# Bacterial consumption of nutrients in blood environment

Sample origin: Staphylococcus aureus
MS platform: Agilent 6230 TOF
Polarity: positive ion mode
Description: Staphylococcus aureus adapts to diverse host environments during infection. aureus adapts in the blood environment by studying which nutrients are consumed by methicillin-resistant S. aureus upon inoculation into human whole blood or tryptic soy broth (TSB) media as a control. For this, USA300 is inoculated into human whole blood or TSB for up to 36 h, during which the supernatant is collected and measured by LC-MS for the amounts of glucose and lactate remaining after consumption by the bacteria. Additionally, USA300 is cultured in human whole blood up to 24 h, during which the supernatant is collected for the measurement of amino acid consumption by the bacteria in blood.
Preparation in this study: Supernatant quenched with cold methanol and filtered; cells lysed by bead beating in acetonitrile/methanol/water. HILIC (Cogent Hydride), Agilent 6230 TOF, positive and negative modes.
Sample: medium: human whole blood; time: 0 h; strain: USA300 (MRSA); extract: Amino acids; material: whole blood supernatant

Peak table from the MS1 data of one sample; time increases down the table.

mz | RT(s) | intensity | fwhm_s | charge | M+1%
598.265 | 114 | 9.6e3 | 7 | - | -
75.043 | 115 | 3.7e4 | 4 | - | -
75.095 | 115 | 3.4e4 | 4 | - | -
624.246 | 115 | 3.2e4 | 8 | - | -
1078.453 | 115 | 3.2e4 | 7 | 1 | 60
747.323 | 115 | 2.2e4 | 8 | 1 | 66
587.269 | 115 | 1.8e4 | 17 | - | -
624.327 | 115 | 1.8e4 | 15 | - | -
377.159 | 115 | 1.8e4 | 6 | - | -
740.522 | 115 | 1.7e4 | 10 | 1 | 51
526.431 | 115 | 1.6e4 | 4 | - | -
964.467 | 115 | 1.4e4 | 49 | - | -
468.113 | 115 | 1.3e4 | 4 | - | -
186.061 | 115 | 1.3e4 | 7 | - | -
673.319 | 115 | 1.3e4 | 28 | - | -
410.050 | 115 | 1.3e4 | 4 | - | -
749.301 | 115 | 1.2e4 | 41 | 1 | 71
356.262 | 115 | 1.2e4 | 5 | - | -
953.393 | 115 | 1.2e4 | 17 | - | -
817.395 | 115 | 1.1e4 | 13 | - | -
470.244 | 115 | 1.1e4 | 8 | - | -
750.539 | 115 | 1.0e4 | 11 | - | -
377.326 | 115 | 1.0e4 | 5 | - | -
659.295 | 115 | 9.6e3 | 16 | - | -
421.201 | 115 | 8.8e3 | 11 | - | -
463.215 | 115 | 8.4e3 | 6 | - | -
947.378 | 116 | 4.4e4 | 7 | 1 | 53
723.294 | 116 | 3.6e4 | 6 | 1 | 41
415.044 | 116 | 3.3e4 | 4 | - | -
447.179 | 116 | 3.0e4 | 12 | - | -
538.360 | 116 | 2.3e4 | 6 | - | -
417.041 | 116 | 2.3e4 | 4 | - | -
538.538 | 116 | 2.0e4 | 4 | - | -
604.245 | 116 | 1.9e4 | 5 | - | -
810.351 | 116 | 1.9e4 | 9 | - | -
847.385 | 116 | 1.8e4 | 8 | - | -
490.320 | 116 | 1.6e4 | 4 | - | -
768.299 | 116 | 1.6e4 | 9 | 1 | 59
314.097 | 116 | 1.5e4 | 5 | - | -
649.297 | 116 | 1.4e4 | 13 | - | -
823.308 | 116 | 1.3e4 | 15 | - | -
403.163 | 116 | 1.2e4 | 9 | - | -
491.218 | 116 | 1.1e4 | 13 | - | -
778.342 | 116 | 1.1e4 | 11 | - | -
848.361 | 116 | 1.0e4 | 6 | - | -
385.339 | 116 | 1.0e4 | 12 | - | -
811.367 | 116 | 1.0e4 | 8 | 1 | 83
907.384 | 116 | 8.8e3 | 5 | - | -
764.327 | 116 | 8.6e3 | 6 | - | -
605.257 | 116 | 8.5e3 | 9 | - | -
863.376 | 116 | 8.4e3 | 4 | - | -
679.256 | 117 | 4.3e4 | 10 | 1 | 36
457.216 | 117 | 4.1e4 | 9 | - | -
703.292 | 117 | 4.0e4 | 7 | 1 | 43
471.108 | 117 | 3.8e4 | 8 | 1 | 27
572.228 | 117 | 2.0e4 | 7 | - | -
565.569 | 117 | 1.9e4 | 4 | 1 | 42
495.187 | 117 | 1.9e4 | 7 | - | -
482.405 | 117 | 1.8e4 | 4 | - | -
1133.461 | 117 | 1.7e4 | 9 | 1 | 61
718.329 | 117 | 1.6e4 | 13 | - | -
485.167 | 117 | 1.5e4 | 6 | - | -
429.188 | 117 | 1.4e4 | 6 | - | -
734.303 | 117 | 1.3e4 | 6 | - | -
561.233 | 117 | 1.3e4 | 19 | - | -
142.101 | 117 | 1.3e4 | 4 | - | -
417.183 | 117 | 1.2e4 | 8 | - | -
582.251 | 117 | 1.2e4 | 14 | - | -
742.535 | 117 | 1.2e4 | 8 | - | -
724.518 | 117 | 1.1e4 | 13 | - | -
431.211 | 117 | 1.1e4 | 6 | - | -
490.225 | 117 | 1.1e4 | 12 | - | -
794.330 | 117 | 1.0e4 | 30 | - | -
227.169 | 117 | 9.2e3 | 19 | - | -
719.310 | 117 | 9.1e3 | 5 | - | -
372.205 | 117 | 8.5e3 | 10 | - | -
474.185 | 117 | 8.4e3 | 5 | - | -
1004.432 | 117 | 8.2e3 | 4 | - | -
681.306 | 118 | 3.3e4 | 7 | 1 | 43
653.335 | 118 | 2.6e4 | 9 | 1 | 44
717.307 | 118 | 2.3e4 | 12 | - | -
411.186 | 118 | 2.3e4 | 6 | - | -
528.247 | 118 | 2.1e4 | 15 | - | -
453.203 | 118 | 2.0e4 | 7 | - | -
446.204 | 118 | 1.7e4 | 7 | - | -
553.362 | 118 | 1.7e4 | 16 | - | -
550.231 | 118 | 1.5e4 | 15 | - | -
720.291 | 118 | 1.5e4 | 13 | - | -
903.407 | 118 | 1.5e4 | 7 | 1 | 70
441.226 | 118 | 1.4e4 | 12 | - | -
554.400 | 118 | 1.3e4 | 4 | - | -
644.558 | 118 | 1.2e4 | 23 | - | -
434.243 | 118 | 1.2e4 | 7 | - | -
540.215 | 118 | 1.2e4 | 25 | - | -
627.308 | 118 | 1.1e4 | 6 | - | -
526.248 | 118 | 1.0e4 | 6 | - | -
786.315 | 118 | 1.0e4 | 4 | - | -
716.523 | 118 | 9.6e3 | 10 | - | -
972.464 | 119 | 3.2e4 | 7 | 1 | 55
458.219 | 119 | 2.8e4 | 13 | - | -
445.188 | 119 | 1.3e4 | 7 | - | -
407.226 | 119 | 1.3e4 | 10 | - | -
490.218 | 119 | 1.2e4 | 14 | - | -
795.417 | 119 | 1.2e4 | 7 | - | -
573.245 | 119 | 1.2e4 | 4 | - | -
597.279 | 119 | 1.1e4 | 8 | - | -
472.225 | 119 | 1.0e4 | 13 | - | -
671.291 | 119 | 1.0e4 | 5 | - | -
667.342 | 119 | 8.2e3 | 6 | - | -
599.270 | 119 | 8.1e3 | 11 | - | -
570.270 | 119 | 7.7e3 | 12 | - | -
277.128 | 120 | 3.7e4 | 7 | - | -
873.396 | 120 | 3.2e4 | 9 | 1 | 51
876.415 | 120 | 2.9e4 | 56 | 1 | 55
788.365 | 120 | 2.4e4 | 50 | 1 | 59
415.174 | 120 | 1.8e4 | 5 | - | -
744.344 | 120 | 1.8e4 | 26 | 1 | 56
526.422 | 120 | 1.6e4 | 7 | - | -
323.124 | 120 | 1.4e4 | 11 | - | -
449.206 | 120 | 1.3e4 | 17 | - | -
391.280 | 120 | 1.2e4 | 6 | - | -
712.376 | 120 | 1.2e4 | 12 | - | -
339.103 | 120 | 1.0e4 | 6 | - | -
492.285 | 120 | 9.8e3 | 5 | - | -
227.163 | 120 | 8.9e3 | 17 | - | -
598.281 | 120 | 8.5e3 | 7 | - | -
544.247 | 120 | 8.0e3 | 13 | - | -
427.213 | 121 | 3.7e4 | 11 | 1 | 40
489.208 | 121 | 3.0e4 | 6 | - | -
565.568 | 121 | 2.3e4 | 22 | 1 | 43
851.412 | 121 | 1.3e4 | 5 | - | -
520.256 | 121 | 1.2e4 | 5 | - | -
542.237 | 121 | 9.2e3 | 18 | - | -
412.184 | 121 | 9.0e3 | 17 | - | -
623.303 | 121 | 8.7e3 | 4 | - | -
79.044 | 121 | 8.5e3 | 10 | - | -
583.262 | 121 | 8.4e3 | 4 | - | -
90.084 | 121 | 7.9e3 | 12 | - | -
538.538 | 122 | 2.3e4 | 23 | - | -
435.172 | 122 | 2.0e4 | 8 | - | -
417.034 | 122 | 1.9e4 | 5 | - | -
644.550 | 122 | 1.2e4 | 26 | - | -
457.340 | 122 | 9.3e3 | 6 | - | -
752.339 | 122 | 8.0e3 | 5 | - | -
473.334 | 122 | 8.0e3 | 6 | - | -
294.202 | 123 | 4.7e4 | 7 | - | -
57.015 | 123 | 3.9e4 | 12 | - | -
394.348 | 123 | 3.8e4 | 8 | 1 | 26
292.127 | 123 | 2.4e4 | 10 | - | -
394.226 | 123 | 2.3e4 | 8 | - | -
328.280 | 123 | 2.3e4 | 8 | - | -
516.240 | 123 | 2.2e4 | 6 | - | -
350.322 | 123 | 2.2e4 | 5 | - | -
920.442 | 123 | 2.0e4 | 54 | - | -
399.239 | 123 | 1.9e4 | 8 | - | -
914.458 | 123 | 1.8e4 | 5 | - | -
668.365 | 123 | 1.6e4 | 54 | - | -
322.176 | 123 | 1.5e4 | 7 | - | -
172.181 | 123 | 1.5e4 | 6 | - | -
380.333 | 123 | 1.4e4 | 7 | - | -
815.390 | 123 | 1.3e4 | 5 | - | -
541.236 | 123 | 1.2e4 | 7 | - | -
535.244 | 123 | 1.1e4 | 11 | - | -
215.094 | 123 | 1.1e4 | 6 | - | -
339.200 | 123 | 1.0e4 | 8 | - | -
563.260 | 123 | 9.9e3 | 9 | - | -
774.333 | 123 | 8.5e3 | 7 | - | -
591.251 | 124 | 2.0e4 | 10 | 1 | 45
490.319 | 124 | 1.5e4 | 6 | - | -
466.312 | 124 | 1.3e4 | 5 | - | -
524.375 | 124 | 1.3e4 | 6 | - | -
412.042 | 124 | 1.0e4 | 11 | - | -
512.413 | 124 | 7.7e3 | 13 | - | -
493.204 | 125 | 2.2e4 | 6 | - | -
799.491 | 125 | 1.8e4 | 19 | - | -
539.342 | 125 | 1.1e4 | 9 | - | -
506.471 | 125 | 1.1e4 | 11 | - | -
400.131 | 125 | 1.0e4 | 7 | - | -
133.090 | 126 | 4.7e4 | 9 | - | -
380.133 | 126 | 3.5e4 | 10 | - | -
114.086 | 126 | 2.5e4 | 5 | - | -
621.386 | 126 | 1.7e4 | 19 | - | -
57.065 | 126 | 8.8e3 | 12 | - | -
104.067 | 127 | 2.1e4 | 5 | - | -
261.129 | 127 | 2.1e4 | 6 | - | -
429.317 | 127 | 1.3e4 | 17 | - | -
247.105 | 127 | 1.2e4 | 5 | - | -
514.166 | 127 | 8.6e3 | 4 | - | -
402.117 | 127 | 8.3e3 | 4 | - | -
169.090 | 127 | 8.2e3 | 5 | - | -
385.289 | 127 | 7.7e3 | 6 | - | -
311.039 | 128 | 4.5e4 | 5 | 1 | 14
492.187 | 128 | 3.7e4 | 9 | - | -
124.082 | 128 | 3.7e4 | 5 | - | -
354.143 | 128 | 2.1e4 | 7 | - | -
507.234 | 128 | 1.3e4 | 11 | - | -
211.130 | 128 | 1.3e4 | 11 | - | -
182.101 | 128 | 1.1e4 | 6 | - | -
219.101 | 128 | 9.1e3 | 4 | - | -
376.963 | 128 | 8.9e3 | 7 | - | -
201.155 | 128 | 8.9e3 | 5 | - | -
268.206 | 128 | 8.2e3 | 5 | - | -
399.120 | 129 | 4.3e4 | 11 | - | -
123.088 | 129 | 3.8e4 | 7 | - | -
405.127 | 129 | 3.5e4 | 8 | - | -
194.115 | 129 | 2.2e4 | 6 | - | -
180.097 | 129 | 1.8e4 | 5 | - | -
218.109 | 129 | 1.5e4 | 6 | - | -
283.281 | 129 | 1.3e4 | 5 | - | -
523.197 | 129 | 1.3e4 | 5 | - | -
673.430 | 129 | 9.3e3 | 7 | 1 | 51
172.121 | 130 | 1.6e4 | 7 | - | -
821.440 | 131 | 4.3e4 | 20 | 1 | 45
522.368 | 131 | 3.0e4 | 22 | 1 | 36
575.281 | 131 | 1.5e4 | 15 | - | -
400.131 | 131 | 1.1e4 | 37 | - | -
881.279 | 131 | 1.0e4 | 9 | - | -
528.237 | 131 | 8.2e3 | 7 | - | -
595.343 | 132 | 2.1e4 | 20 | - | -
271.098 | 132 | 1.9e4 | 6 | - | -
859.396 | 132 | 1.2e4 | 19 | 1 | 58
800.489 | 132 | 1.0e4 | 19 | - | -
416.049 | 132 | 1.0e4 | 188 | - | -
214.255 | 132 | 9.4e3 | 47 | - | -
553.302 | 133 | 4.0e4 | 12 | 1 | 37
283.107 | 133 | 3.5e4 | 7 | - | -
280.095 | 133 | 2.2e4 | 5 | - | -
387.161 | 133 | 1.4e4 | 13 | - | -
280.136 | 133 | 1.3e4 | 5 | - | -
537.203 | 133 | 1.1e4 | 5 | - | -
881.359 | 133 | 9.5e3 | 9 | - | -
144.112 | 133 | 9.1e3 | 4 | - | -
378.071 | 133 | 8.6e3 | 4 | - | -
181.105 | 133 | 8.3e3 | 5 | - | -
651.452 | 134 | 4.4e4 | 10 | 1 | 42
235.026 | 134 | 4.0e4 | 6 | - | -
222.101 | 134 | 3.6e4 | 5 | - | -
249.043 | 134 | 3.4e4 | 7 | - | -
257.118 | 134 | 3.2e4 | 6 | - | -
537.395 | 134 | 2.6e4 | 7 | - | -
600.413 | 134 | 2.2e4 | 8 | - | -
310.120 | 134 | 1.8e4 | 15 | - | -
204.092 | 134 | 1.7e4 | 10 | - | -
145.024 | 134 | 1.4e4 | 10 | - | -
385.161 | 134 | 1.4e4 | 50 | - | -
173.061 | 134 | 1.2e4 | 8 | - | -
407.240 | 134 | 1.2e4 | 5 | - | -
228.137 | 134 | 1.0e4 | 5 | - | -
358.152 | 134 | 1.0e4 | 8 | - | -
226.181 | 134 | 1.0e4 | 10 | - | -
206.139 | 134 | 9.7e3 | 7 | - | -
587.278 | 134 | 9.6e3 | 191 | - | -
589.326 | 134 | 9.1e3 | 6 | - | -
539.350 | 134 | 8.3e3 | 5 | - | -
567.307 | 134 | 8.1e3 | 5 | - | -
198.055 | 135 | 4.3e4 | 9 | - | -
490.290 | 135 | 2.7e4 | 6 | - | -
140.012 | 135 | 2.4e4 | 8 | - | -
155.082 | 135 | 2.2e4 | 5 | - | -
469.205 | 135 | 1.8e4 | 4 | - | -
198.100 | 135 | 1.8e4 | 11 | - | -
153.103 | 135 | 1.7e4 | 6 | - | -
145.098 | 135 | 1.7e4 | 7 | - | -
365.169 | 135 | 1.6e4 | 15 | - | -
203.069 | 135 | 1.6e4 | 9 | - | -
246.156 | 135 | 1.5e4 | 10 | - | -
381.199 | 135 | 1.4e4 | 15 | - | -
428.223 | 135 | 1.3e4 | 9 | - | -
423.207 | 135 | 1.3e4 | 8 | - | -
584.271 | 135 | 1.2e4 | 6 | - | -
596.347 | 135 | 1.2e4 | 10 | - | -
434.249 | 135 | 1.1e4 | 11 | - | -
111.067 | 135 | 1.1e4 | 15 | - | -
296.133 | 135 | 1.1e4 | 23 | - | -
654.319 | 135 | 1.0e4 | 7 | - | -
586.275 | 135 | 9.8e3 | 12 | - | -
344.236 | 135 | 9.0e3 | 5 | - | -
676.302 | 135 | 8.5e3 | 7 | - | -
465.203 | 135 | 8.0e3 | 6 | - | -
597.294 | 136 | 4.1e4 | 10 | 1 | 40
419.194 | 136 | 3.7e4 | 7 | - | -
482.276 | 136 | 2.9e4 | 22 | 1 | 36
185.094 | 136 | 2.7e4 | 10 | - | -
379.199 | 136 | 2.6e4 | 78 | - | -
355.125 | 136 | 1.6e4 | 39 | - | -
466.322 | 136 | 1.5e4 | 7 | - | -
619.274 | 136 | 1.4e4 | 9 | - | -
218.159 | 136 | 1.4e4 | 13 | - | -
563.266 | 136 | 1.1e4 | 8 | - | -
535.254 | 136 | 8.9e3 | 7 | - | -
399.248 | 137 | 1.5e4 | 12 | - | -
90.089 | 137 | 9.5e3 | 11 | - | -
260.169 | 137 | 9.4e3 | 60 | - | -
369.249 | 137 | 8.1e3 | 13 | - | -
221.101 | 137 | 7.8e3 | 12 | - | -
236.122 | 138 | 1.8e4 | 8 | - | -
435.190 | 138 | 1.6e4 | 5 | - | -
339.208 | 138 | 9.0e3 | 45 | - | -
364.241 | 138 | 8.0e3 | 6 | - | -
380.138 | 139 | 2.9e4 | 12 | - | -
168.094 | 139 | 1.2e4 | 9 | - | -
247.111 | 139 | 1.1e4 | 14 | - | -
372.259 | 139 | 1.1e4 | 8 | - | -
540.219 | 139 | 8.6e3 | 10 | - | -
493.225 | 139 | 7.7e3 | 8 | - | -
311.044 | 140 | 4.0e4 | 6 | - | -
593.266 | 140 | 1.2e4 | 8 | - | -
300.209 | 140 | 1.2e4 | 4 | - | -
572.280 | 140 | 9.4e3 | 9 | - | -
314.300 | 140 | 9.3e3 | 8 | - | -
400.323 | 140 | 9.2e3 | 10 | - | -
523.207 | 140 | 8.8e3 | 11 | - | -
673.431 | 140 | 8.2e3 | 6 | - | -
399.308 | 141 | 2.8e4 | 19 | - | -
305.165 | 141 | 1.8e4 | 13 | - | -
237.118 | 141 | 1.3e4 | 7 | - | -
444.342 | 141 | 9.3e3 | 11 | - | -
399.127 | 142 | 4.3e4 | 175 | - | -
522.228 | 142 | 1.2e4 | 6 | - | -
284.047 | 142 | 9.0e3 | 4 | - | -
507.037 | 143 | 1.3e4 | 4 | - | -
369.255 | 143 | 9.3e3 | 6 | - | -
408.350 | 143 | 8.9e3 | 15 | - | -
369.115 | 143 | 8.9e3 | 5 | - | -
202.089 | 143 | 8.1e3 | 7 | - | -
946.453 | 143 | 8.1e3 | 6 | - | -
512.097 | 144 | 3.9e4 | 5 | - | -
637.109 | 144 | 2.0e4 | 5 | - | -
534.077 | 144 | 1.5e4 | 4 | - | -
393.157 | 144 | 1.2e4 | 7 | - | -
483.285 | 144 | 1.0e4 | 6 | - | -
226.178 | 144 | 9.8e3 | 4 | - | -
112.999 | 146 | 4.7e4 | 34 | - | -
523.051 | 146 | 2.3e4 | 10 | - | -
224.001 | 147 | 2.9e4 | 30 | - | -
186.071 | 147 | 2.7e4 | 10 | - | -
398.037 | 147 | 1.7e4 | 12 | - | -
1023.105 | 147 | 1.2e4 | 7 | - | -
746.042 | 147 | 9.2e3 | 8 | - | -
599.047 | 147 | 9.0e3 | 6 | - | -
244.195 | 147 | 8.2e3 | 19 | - | -
751.097 | 148 | 3.6e4 | 7 | 1 | 22
876.115 | 148 | 2.1e4 | 7 | - | -
292.068 | 148 | 1.5e4 | 10 | - | -
168.054 | 148 | 1.2e4 | 11 | - | -
1001.123 | 148 | 1.2e4 | 6 | - | -
474.032 | 148 | 1.1e4 | 9 | - | -
169.049 | 148 | 1.0e4 | 8 | - | -
633.158 | 148 | 9.6e3 | 8 | - | -
540.444 | 148 | 8.4e3 | 160 | - | -
773.079 | 149 | 4.9e4 | 11 | 1 | 21
438.382 | 149 | 3.5e4 | 187 | 1 | 30
128.019 | 149 | 2.1e4 | 12 | - | -
843.183 | 149 | 1.7e4 | 8 | - | -
877.420 | 149 | 1.3e4 | 192 | - | -
208.077 | 149 | 1.2e4 | 10 | - | -
245.118 | 149 | 1.2e4 | 9 | - | -
172.064 | 149 | 9.4e3 | 17 | - | -
702.535 | 149 | 8.2e3 | 124 | - | -
222.104 | 150 | 1.7e4 | 19 | - | -
968.196 | 150 | 1.6e4 | 8 | - | -
149.116 | 150 | 1.4e4 | 47 | - | -
644.556 | 150 | 1.1e4 | 30 | - | -
171.043 | 151 | 4.8e4 | 34 | - | -
149.113 | 151 | 1.4e4 | 17 | - | -
990.178 | 151 | 1.3e4 | 10 | - | -
306.091 | 151 | 1.2e4 | 9 | - | -
356.321 | 151 | 1.0e4 | 7 | - | -
145.099 | 151 | 9.5e3 | 8 | - | -
469.207 | 151 | 8.5e3 | 6 | - | -
337.127 | 151 | 8.4e3 | 6 | - | -
259.120 | 151 | 8.4e3 | 8 | - | -
865.165 | 152 | 1.5e4 | 10 | - | -
218.166 | 152 | 1.4e4 | 6 | - | -
593.157 | 152 | 8.7e3 | 7 | - | -
570.458 | 153 | 1.7e4 | 211 | 1 | 36
394.245 | 153 | 1.2e4 | 10 | - | -
55.051 | 153 | 1.0e4 | 93 | - | -
360.166 | 153 | 1.0e4 | 7 | - | -
70.065 | 153 | 9.9e3 | 130 | - | -
107.104 | 154 | 3.3e4 | 99 | - | -
116.069 | 154 | 3.0e4 | 101 | - | -
261.041 | 154 | 2.3e4 | 10 | - | -
438.301 | 154 | 1.6e4 | 13 | - | -
381.087 | 154 | 1.4e4 | 10 | - | -
314.306 | 154 | 1.4e4 | 31 | - | -
713.093 | 154 | 1.2e4 | 143 | - | -
957.251 | 154 | 1.0e4 | 6 | - | -
154.028 | 154 | 8.3e3 | 26 | - | -
1082.262 | 154 | 7.9e3 | 4 | - | -
74.060 | 155 | 3.9e4 | 100 | - | -
83.060 | 155 | 3.5e4 | 121 | - | -
515.421 | 155 | 9.5e3 | 14 | - | -
722.309 | 155 | 8.0e3 | 10 | - | -
71.051 | 155 | 7.8e3 | 65 | - | -
394.356 | 156 | 4.6e4 | 187 | - | -
116.115 | 156 | 3.9e4 | 179 | - | -
597.291 | 156 | 2.9e4 | 11 | - | -
215.074 | 156 | 2.6e4 | 12 | - | -
305.167 | 156 | 2.1e4 | 20 | - | -
